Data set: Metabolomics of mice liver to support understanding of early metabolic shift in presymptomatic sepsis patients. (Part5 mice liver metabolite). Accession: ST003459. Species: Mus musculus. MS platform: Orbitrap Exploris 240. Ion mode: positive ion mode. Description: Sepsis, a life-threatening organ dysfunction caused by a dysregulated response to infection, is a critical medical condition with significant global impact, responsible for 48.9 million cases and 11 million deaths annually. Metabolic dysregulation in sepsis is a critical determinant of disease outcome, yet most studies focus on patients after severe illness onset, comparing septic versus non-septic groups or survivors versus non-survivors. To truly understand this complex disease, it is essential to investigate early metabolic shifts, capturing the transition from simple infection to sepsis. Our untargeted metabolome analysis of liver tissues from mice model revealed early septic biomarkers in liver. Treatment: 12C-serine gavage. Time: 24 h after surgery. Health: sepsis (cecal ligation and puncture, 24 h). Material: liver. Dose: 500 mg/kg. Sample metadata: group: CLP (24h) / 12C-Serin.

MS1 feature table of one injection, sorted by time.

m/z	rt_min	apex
359.104	5.62	2.0e5
282.142	5.62	2.0e5
568.297	5.62	1.8e5
589.307	5.62	1.6e5
260.160	5.63	1.0e6
570.325	5.63	9.8e5
328.094	5.63	8.4e5
476.272	5.63	7.8e5
311.687	5.63	4.8e5
631.792	5.63	4.6e5
522.304	5.63	3.6e5
357.866	5.63	3.2e5
409.245	5.63	3.0e5
338.859	5.63	2.9e5
283.129	5.63	2.7e5
222.149	5.63	2.0e5
242.150	5.63	1.9e5
456.163	5.63	1.7e5
396.214	5.63	1.4e5
416.262	5.63	1.4e5
261.655	5.63	1.3e5
507.785	5.63	1.3e5
302.219	5.64	1.3e6
485.359	5.64	9.9e5
316.212	5.64	7.8e5
203.139	5.64	6.0e5
530.265	5.64	4.4e5
290.171	5.64	3.3e5
376.263	5.64	3.2e5
402.271	5.64	2.6e5
483.209	5.64	1.6e5
368.145	5.64	1.5e5
536.296	5.64	1.5e5
295.129	5.65	1.3e6
275.100	5.65	1.1e6
136.076	5.65	5.6e5
396.874	5.65	3.9e5
418.266	5.65	2.6e5
399.266	5.65	2.0e5
291.074	5.65	1.7e5
236.092	5.65	1.7e5
465.743	5.66	4.5e5
331.234	5.66	2.8e5
89.060	5.67	8.2e5
133.086	5.67	7.4e5
334.186	5.67	6.5e5
177.112	5.67	2.9e5
390.187	5.67	2.6e5
332.171	5.67	2.1e5
107.070	5.67	1.9e5
319.140	5.67	1.8e5
398.141	5.67	1.8e5
417.246	5.67	1.8e5
549.781	5.69	5.8e5
217.105	5.69	3.8e5
382.245	5.69	3.3e5
401.287	5.69	2.7e5
359.240	5.69	2.5e5
241.116	5.69	2.2e5
242.096	5.69	1.9e5
173.128	5.69	1.7e5
201.123	5.69	1.4e5
377.146	5.70	7.8e5
477.293	5.70	6.8e5
444.293	5.70	6.4e5
251.077	5.70	6.0e5
324.155	5.70	5.8e5
137.046	5.70	5.7e5
292.133	5.70	5.3e5
494.261	5.70	4.4e5
549.234	5.70	4.0e5
273.059	5.70	2.7e5
659.024	5.70	2.5e5
494.520	5.70	1.7e5
494.746	5.70	1.6e5
346.138	5.70	1.6e5
252.158	5.71	5.9e5
480.714	5.71	3.8e5
468.245	5.71	2.0e5
537.817	5.71	1.7e5
418.907	5.71	1.4e5
491.705	5.71	1.3e5
616.322	5.72	5.9e5
233.149	5.72	3.6e5
537.566	5.72	1.3e5
817.405	5.72	1.3e5
72.081	5.73	3.5e5
421.275	5.73	3.5e5
225.121	5.73	3.4e5
229.118	5.73	3.2e5
546.794	5.73	2.6e5
631.409	5.73	2.1e5
104.071	5.73	1.6e5
306.197	5.73	1.5e5
340.198	5.75	1.1e6
118.086	5.75	9.1e5
331.234	5.75	6.1e5
268.127	5.75	3.2e5
619.907	5.75	3.2e5
317.161	5.75	2.3e5
574.310	5.75	2.3e5
522.667	5.75	2.0e5
481.799	5.75	1.9e5
459.269	5.75	1.7e5
315.109	5.75	1.4e5
228.134	5.75	1.3e5
384.772	5.76	1.0e6
413.607	5.76	6.7e5
357.747	5.76	5.0e5
365.182	5.76	4.7e5
460.217	5.76	4.7e5
369.219	5.76	4.1e5
373.281	5.76	3.8e5
256.850	5.76	3.4e5
300.202	5.76	2.9e5
615.283	5.76	1.9e5
558.325	5.76	1.8e5
345.250	5.76	1.8e5
286.175	5.76	1.6e5
283.175	5.76	1.4e5
494.265	5.77	4.2e5
505.256	5.77	2.6e5
261.145	5.78	1.0e6
281.150	5.78	7.2e5
80.049	5.78	5.8e5
283.104	5.78	4.2e5
273.174	5.78	3.1e5
137.046	5.78	3.0e5
473.308	5.78	2.7e5
545.341	5.78	2.3e5
430.229	5.78	2.1e5
279.134	5.78	2.0e5
397.238	5.78	1.6e5
664.786	5.78	1.3e5
202.107	5.79	1.3e6
243.134	5.79	1.2e6
242.150	5.79	1.1e6
132.958	5.79	1.1e6
90.055	5.79	7.5e5
415.737	5.79	5.0e5
423.224	5.79	4.9e5
258.074	5.79	4.6e5
360.214	5.79	4.3e5
446.272	5.79	4.3e5
595.353	5.79	4.1e5
350.153	5.79	3.7e5
629.670	5.79	2.2e5
595.325	5.79	1.7e5
592.619	5.79	1.6e5
393.225	5.79	1.5e5
302.160	5.79	1.5e5
240.079	5.80	6.0e5
282.142	5.80	5.1e5
120.081	5.80	4.3e5
269.159	5.80	4.3e5
184.097	5.80	4.2e5
259.105	5.80	1.7e5
722.338	5.80	1.5e5
352.187	5.80	1.4e5
598.308	5.80	1.3e5
249.127	5.81	1.4e6
384.115	5.81	5.6e5
517.275	5.81	2.5e5
501.754	5.81	2.3e5
331.198	5.81	1.8e5
333.156	5.81	1.5e5
382.197	5.81	1.4e5
118.086	5.83	9.0e5
179.070	5.83	7.9e5
265.122	5.83	5.9e5
136.076	5.83	2.5e5
218.079	5.83	2.4e5
206.139	5.83	2.4e5
544.255	5.83	1.7e5
429.725	5.83	1.6e5
234.178	5.83	1.3e5
189.123	5.84	8.4e5
458.309	5.84	6.9e5
221.170	5.84	4.4e5
143.118	5.84	2.6e5
297.145	5.84	2.5e5
340.150	5.84	2.4e5
288.192	5.84	1.9e5
657.357	5.84	1.6e5
477.235	5.85	9.8e5
254.094	5.85	7.4e5
132.102	5.85	6.7e5
247.129	5.85	6.6e5
659.373	5.85	2.5e5
409.748	5.85	2.4e5
448.942	5.85	2.3e5
256.091	5.85	2.3e5
559.284	5.85	2.2e5
396.209	5.85	2.0e5
593.809	5.85	1.3e5
501.315	5.86	8.3e5
523.257	5.86	6.9e5
425.214	5.86	2.8e5
300.155	5.86	2.4e5
208.097	5.86	2.3e5
373.256	5.86	2.1e5
104.071	5.86	1.9e5
437.286	5.86	1.9e5
534.248	5.86	1.6e5
572.259	5.86	1.6e5
382.245	5.86	1.3e5
373.244	5.87	9.6e5
225.121	5.87	8.3e5
157.133	5.87	3.8e5
401.287	5.87	3.0e5
274.176	5.87	2.2e5
185.128	5.87	2.2e5
423.235	5.87	2.0e5
395.227	5.87	1.5e5
290.171	5.88	1.3e6
312.153	5.88	9.9e5
300.217	5.88	3.9e5
201.123	5.88	1.9e5
504.647	5.88	1.7e5
513.303	5.88	1.6e5
502.299	5.88	1.4e5
384.772	5.89	1.4e6
255.132	5.89	6.0e5
256.850	5.89	4.2e5
306.145	5.89	2.9e5
215.139	5.89	2.3e5
252.109	5.89	1.3e5
515.643	5.89	1.3e5
589.260	5.90	3.5e5
364.719	5.90	2.9e5
444.222	5.90	2.1e5
417.246	5.90	2.0e5
424.699	5.90	2.0e5
135.102	5.90	1.9e5
547.320	5.90	1.8e5
117.091	5.90	1.4e5
157.083	5.90	1.3e5
359.229	5.90	1.3e5
482.245	5.90	1.3e5
314.716	5.92	8.6e5
253.128	5.92	6.5e5
281.099	5.92	5.2e5
347.193	5.92	4.5e5
369.175	5.92	4.3e5
331.198	5.92	3.9e5
269.160	5.92	3.3e5
501.754	5.92	2.7e5
333.192	5.92	2.3e5
663.352	5.92	1.9e5
353.180	5.92	1.8e5
649.981	5.92	1.7e5
439.241	5.92	1.5e5
308.197	5.93	7.5e5
350.171	5.93	3.3e5
437.251	5.93	2.8e5
437.200	5.93	2.3e5
487.782	5.93	2.1e5
270.155	5.93	1.5e5
678.188	5.93	1.4e5
113.060	5.94	5.3e5
85.065	5.94	3.6e5
159.102	5.94	3.5e5
499.252	5.94	2.8e5
276.180	5.94	2.1e5
258.170	5.94	2.0e5
360.213	5.94	1.9e5
279.137	5.94	1.6e5
242.666	5.94	1.6e5
370.214	5.94	1.6e5
264.188	5.94	1.3e5
344.211	5.95	1.3e6
386.213	5.95	4.0e5
253.152	5.95	3.5e5
475.251	5.95	1.8e5
327.181	5.95	1.5e5
288.192	5.96	1.4e6
450.209	5.96	5.3e5
645.876	5.96	5.3e5
310.174	5.96	4.7e5
313.122	5.96	4.6e5
250.093	5.96	4.0e5
199.144	5.96	3.7e5
554.330	5.96	2.8e5
389.206	5.96	2.7e5
344.228	5.96	2.7e5
430.920	5.96	2.2e5
755.077	5.96	1.8e5
394.745	5.96	1.4e5
350.217	5.97	6.0e5
524.822	5.97	5.2e5
361.198	5.97	5.1e5
831.421	5.97	2.9e5
425.251	5.97	2.3e5
540.179	5.97	2.0e5
735.056	5.97	1.9e5
416.214	5.97	1.4e5
427.205	5.97	1.3e5
701.438	5.98	1.2e6
336.203	5.98	1.2e6
485.934	5.98	2.6e5
283.126	5.98	2.5e5
165.112	5.98	2.1e5
572.313	5.98	1.9e5
473.572	5.98	1.7e5
183.149	5.98	1.6e5
610.320	5.98	1.4e5
708.372	5.98	1.4e5
197.128	5.98	1.3e5
603.829	5.99	7.9e5
501.303	5.99	5.4e5
658.341	5.99	4.4e5
254.094	5.99	4.2e5
523.285	5.99	3.1e5
362.538	5.99	2.9e5
790.878	5.99	2.8e5
416.756	5.99	2.3e5
722.387	5.99	2.0e5
503.830	5.99	1.9e5
542.293	5.99	1.8e5
343.531	5.99	1.7e5
541.792	5.99	1.6e5
643.360	5.99	1.5e5
517.304	5.99	1.4e5
689.364	5.99	1.4e5
722.722	5.99	1.3e5
462.238	6.01	8.2e5
256.175	6.01	7.6e5
133.086	6.01	6.4e5
381.225	6.01	6.1e5
409.172	6.01	5.2e5
251.106	6.01	4.0e5
255.132	6.01	3.4e5
576.020	6.01	2.5e5
177.112	6.01	1.8e5
215.139	6.01	1.4e5
267.134	6.02	9.4e5
359.543	6.02	8.5e5
490.282	6.02	3.3e5
229.118	6.02	2.9e5
549.801	6.02	2.2e5
269.111	6.02	2.2e5
685.616	6.02	2.1e5
274.212	6.02	2.1e5
201.123	6.02	1.9e5
359.229	6.02	1.7e5
476.625	6.02	1.7e5
565.770	6.02	1.6e5
685.365	6.02	1.4e5
317.179	6.03	5.1e5
516.304	6.03	3.2e5
648.688	6.03	2.9e5
351.243	6.03	2.0e5
526.361	6.03	1.9e5
575.299	6.03	1.8e5
401.287	6.03	1.8e5
302.207	6.04	1.3e6
373.245	6.04	6.5e5
450.218	6.04	6.0e5
584.206	6.04	5.0e5
553.801	6.04	4.5e5
845.509	6.04	4.1e5
397.232	6.04	3.9e5
213.160	6.04	3.4e5
470.633	6.04	2.7e5
461.208	6.04	2.6e5
324.189	6.04	2.6e5
449.714	6.04	2.3e5
293.117	6.04	1.9e5
445.240	6.04	1.6e5
717.379	6.04	1.5e5
375.187	6.04	1.4e5
296.158	6.05	8.0e5
491.640	6.05	6.5e5
472.633	6.05	4.0e5
257.093	6.05	4.0e5
313.186	6.05	3.4e5
736.957	6.05	2.9e5
104.053	6.05	2.9e5
705.948	6.05	1.8e5
461.759	6.05	1.6e5
208.133	6.05	1.3e5
293.153	6.05	1.2e5
581.844	6.06	1.3e6
771.155	6.06	4.5e5
368.703	6.06	4.4e5
502.786	6.06	3.8e5
292.133	6.06	3.6e5
538.214	6.06	3.5e5
770.903	6.06	3.1e5
422.745	6.06	2.9e5
736.400	6.06	2.4e5
621.028	6.07	6.7e5
616.356	6.07	6.1e5
466.022	6.07	4.8e5
135.102	6.07	4.1e5
453.259	6.07	3.3e5
466.273	6.07	3.3e5
117.091	6.07	2.9e5
535.802	6.07	2.8e5
492.249	6.07	2.7e5
